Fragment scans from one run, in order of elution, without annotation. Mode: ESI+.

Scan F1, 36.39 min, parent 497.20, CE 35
226.89:0.02 | 244.98:0.03 | 249.00:0.04 | 270.92:0.07 | 289.03:0.09 | 393.18:0.03 | 411.17:0.09 | 412.20:0.02 | 435.09:0.04 | 435.26:0.03 | 452.14:0.02 | 453.18:1.00 | 454.13:0.19 | 478.93:0.02

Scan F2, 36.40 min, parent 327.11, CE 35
176.92:1.00 | 309.03:0.03

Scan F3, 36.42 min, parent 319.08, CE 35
154.93:0.15 | 168.91:0.40 | 169.82:0.03 | 170.00:0.03 | 172.93:0.92 | 173.95:0.03 | 186.96:0.42 | 187.87:0.05 | 228.87:0.02 | 256.91:0.08 | 258.22:0.02 | 272.95:0.15 | 300.98:1.00 | 302.01:0.17

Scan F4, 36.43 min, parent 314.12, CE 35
146.99:0.05 | 278.80:0.03 | 285.07:0.02 | 296.69:1.00 | 297.55:0.02

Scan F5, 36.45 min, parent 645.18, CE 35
319.05:1.00 | 349.07:0.31 | 450.82:0.02 | 481.03:0.02 | 494.92:0.05 | 495.98:0.02 | 513.01:0.12 | 513.90:0.03 | 583.18:0.03 | 599.10:0.07 | 600.12:0.03 | 608.82:0.04 | 626.95:0.22 | 627.97:0.09

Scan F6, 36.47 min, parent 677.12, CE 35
349.05:0.07 | 350.04:0.08 | 350.83:0.05 | 351.08:0.04 | 380.93:0.04 | 454.85:0.05 | 455.09:0.04 | 464.65:0.06 | 464.90:0.08 | 482.79:0.08 | 483.03:0.06 | 498.84:0.08 | 499.12:0.07 | 526.82:0.17 | 527.93:0.04 | 543.80:0.18 | 544.81:0.16 | 640.90:0.29 | 641.88:0.08 | 657.83:0.10 | 658.82:1.00 | 659.75:0.16

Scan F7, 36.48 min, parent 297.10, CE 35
146.95:1.00 | 147.94:0.02 | 164.97:0.04 | 278.94:0.19

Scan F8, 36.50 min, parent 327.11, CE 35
176.99:1.00 | 308.99:0.03

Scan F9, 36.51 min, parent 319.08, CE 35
154.96:0.25 | 168.91:0.40 | 169.90:0.03 | 172.92:1.00 | 173.96:0.06 | 186.94:0.29 | 187.81:0.02 | 188.00:0.02 | 256.74:0.06 | 272.98:0.18 | 273.95:0.06 | 301.00:0.91 | 301.96:0.20

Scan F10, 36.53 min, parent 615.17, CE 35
319.01:1.00 | 464.92:0.03 | 465.13:0.04 | 483.01:0.18 | 484.04:0.05 | 553.06:0.04 | 569.08:0.08 | 579.03:0.02 | 597.00:0.22 | 597.95:0.05 | 598.26:0.04

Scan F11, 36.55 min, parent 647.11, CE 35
319.03:0.05 | 320.01:0.05 | 350.92:0.06 | 436.83:0.05 | 454.91:0.06 | 464.88:0.11 | 468.85:0.11 | 469.82:0.05 | 478.87:0.06 | 482.94:0.09 | 496.87:0.20 | 497.88:0.07 | 512.97:0.04 | 513.70:0.18 | 514.79:0.24 | 515.86:0.04 | 610.87:0.46 | 611.82:0.12 | 626.92:0.04 | 627.90:0.14 | 628.82:1.00 | 629.86:0.24

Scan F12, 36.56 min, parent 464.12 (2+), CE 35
146.96:0.31 | 164.88:0.02 | 279.00:0.08 | 296.83:0.15 | 631.01:1.00 | 631.97:0.23 | 633.04:0.02

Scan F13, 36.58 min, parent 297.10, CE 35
146.90:1.00 | 164.91:0.06 | 279.00:0.20

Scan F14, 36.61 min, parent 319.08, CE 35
126.97:0.03 | 155.00:0.46 | 155.73:0.03 | 155.97:0.06 | 168.58:0.02 | 168.93:0.32 | 169.98:0.02 | 172.93:0.67 | 173.93:0.05 | 186.91:0.13 | 256.80:0.02 | 257.02:0.06 | 272.79:0.12 | 273.00:0.14 | 274.55:0.03 | 301.00:1.00 | 301.95:0.10 | 302.27:0.04

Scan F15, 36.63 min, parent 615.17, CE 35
319.00:1.00 | 450.96:0.03 | 465.00:0.03 | 483.06:0.13 | 484.04:0.03 | 553.00:0.03 | 569.17:0.05 | 596.97:0.16 | 597.95:0.05

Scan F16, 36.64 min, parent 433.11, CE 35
287.00:1.00 | 287.97:0.13

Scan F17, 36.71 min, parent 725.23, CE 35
287.00:0.35 | 329.01:0.05 | 397.05:0.07 | 414.98:0.07 | 432.96:1.00 | 433.87:0.03 | 434.08:0.02 | 474.99:0.02 | 543.02:0.03 | 560.74:0.05 | 560.94:0.07 | 578.96:0.66 | 579.86:0.03

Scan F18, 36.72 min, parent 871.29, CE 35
287.00:0.51 | 329.00:0.08 | 352.88:0.03 | 353.09:0.04 | 379.01:0.06 | 397.08:0.14 | 415.05:0.13 | 432.94:1.00 | 433.99:0.06 | 474.90:0.04 | 525.12:0.05 | 542.96:0.05 | 560.99:0.10 | 578.91:0.82 | 580.03:0.06 | 706.95:0.05 | 724.84:0.50 | 725.65:0.04 | 725.91:0.06 | 852.34:0.05 | 852.86:0.06 | 853.38:0.05

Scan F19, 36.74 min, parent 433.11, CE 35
286.99:1.00 | 288.00:0.15

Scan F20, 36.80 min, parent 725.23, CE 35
287.00:0.27 | 329.04:0.04 | 397.14:0.10 | 414.92:0.06 | 433.01:1.00 | 434.01:0.03 | 475.09:0.03 | 543.06:0.03 | 560.79:0.05 | 561.05:0.04 | 578.95:0.59 | 579.95:0.03 | 706.82:0.02

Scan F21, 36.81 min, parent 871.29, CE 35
287.00:0.51 | 329.04:0.11 | 352.87:0.06 | 353.13:0.04 | 379.12:0.06 | 397.02:0.14 | 415.04:0.13 | 433.03:1.00 | 433.90:0.05 | 474.90:0.07 | 525.01:0.05 | 543.08:0.04 | 560.80:0.06 | 561.04:0.07 | 578.93:0.91 | 580.11:0.06 | 724.91:0.64 | 725.95:0.08 | 852.26:0.05 | 852.73:0.05 | 853.01:0.05 | 853.29:0.09

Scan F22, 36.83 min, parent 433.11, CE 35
287.01:1.00 | 287.99:0.14

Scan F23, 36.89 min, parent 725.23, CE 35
287.00:0.40 | 292.91:0.02 | 328.82:0.04 | 329.02:0.04 | 397.08:0.12 | 415.00:0.10 | 432.96:1.00 | 433.83:0.02 | 474.97:0.03 | 524.86:0.03 | 543.05:0.03 | 560.65:0.02 | 561.00:0.07 | 578.96:0.72 | 579.71:0.02 | 580.04:0.03 | 620.76:0.02 | 707.04:0.02

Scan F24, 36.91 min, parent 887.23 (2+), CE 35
287.00:0.51 | 287.99:0.06 | 432.94:0.57 | 433.87:0.10 | 578.76:0.12 | 597.12:0.11 | 597.83:0.07 | 740.82:0.13 | 741.35:0.06 | 743.05:0.24 | 814.02:0.26 | 814.49:0.13 | 814.86:0.15 | 902.81:0.18 | 903.83:0.06 | 1048.76:1.00 | 1049.76:0.44 | 1050.68:0.09 | 1194.89:0.14 | 1195.85:0.06 | 1626.83:0.10 | 1627.80:0.06

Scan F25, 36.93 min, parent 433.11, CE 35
286.99:1.00 | 287.99:0.14

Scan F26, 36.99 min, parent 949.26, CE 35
286.99:0.14 | 321.00:0.05 | 329.02:0.05 | 339.05:0.11 | 624.86:1.00 | 652.24:0.03 | 768.09:0.04 | 784.97:0.03 | 786.38:0.04 | 786.83:0.26 | 801.19:0.04 | 802.27:0.03 | 802.82:0.03 | 803.00:0.03 | 803.17:0.04 | 822.69:0.03 | 866.67:0.05 | 872.13:0.03 | 924.03:0.06 | 925.23:0.03 | 925.58:0.03 | 931.08:0.04

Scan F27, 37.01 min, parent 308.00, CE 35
146.91:0.03 | 173.81:0.02 | 174.87:0.12 | 177.01:0.15 | 179.97:0.07 | 201.91:0.37 | 202.88:0.05 | 208.03:0.11 | 209.08:0.13 | 210.16:0.03 | 215.87:0.04 | 222.84:0.04 | 237.87:0.05 | 243.92:1.00 | 244.93:0.31 | 245.92:0.03 | 246.19:0.02 | 265.83:0.73 | 266.87:0.08 | 279.96:1.00 | 280.94:0.12 | 286.99:0.02

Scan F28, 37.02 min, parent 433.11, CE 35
286.96:1.00 | 287.96:0.14

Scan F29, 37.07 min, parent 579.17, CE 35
287.07:0.08 | 432.97:1.00 | 433.93:0.06

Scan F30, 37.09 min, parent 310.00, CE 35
174.87:0.05 | 176.90:0.26 | 201.88:0.12 | 202.87:0.04 | 203.88:0.19 | 207.92:0.07 | 209.01:0.09 | 209.89:0.06 | 210.91:0.04 | 243.92:0.27 | 244.92:0.20 | 245.96:0.63 | 246.97:0.17 | 248.03:0.04 | 266.68:0.05 | 266.81:0.05 | 267.84:0.53 | 268.92:0.05 | 279.00:0.05 | 280.95:0.14 | 281.90:1.00 | 282.87:0.09

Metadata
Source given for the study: Lotus japonicus
Acquired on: LTQ-FT (Thermo Fisher Scientific)
Run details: tissue: leaf; organism: Lotus japonicus; ecotype: B-129
Title: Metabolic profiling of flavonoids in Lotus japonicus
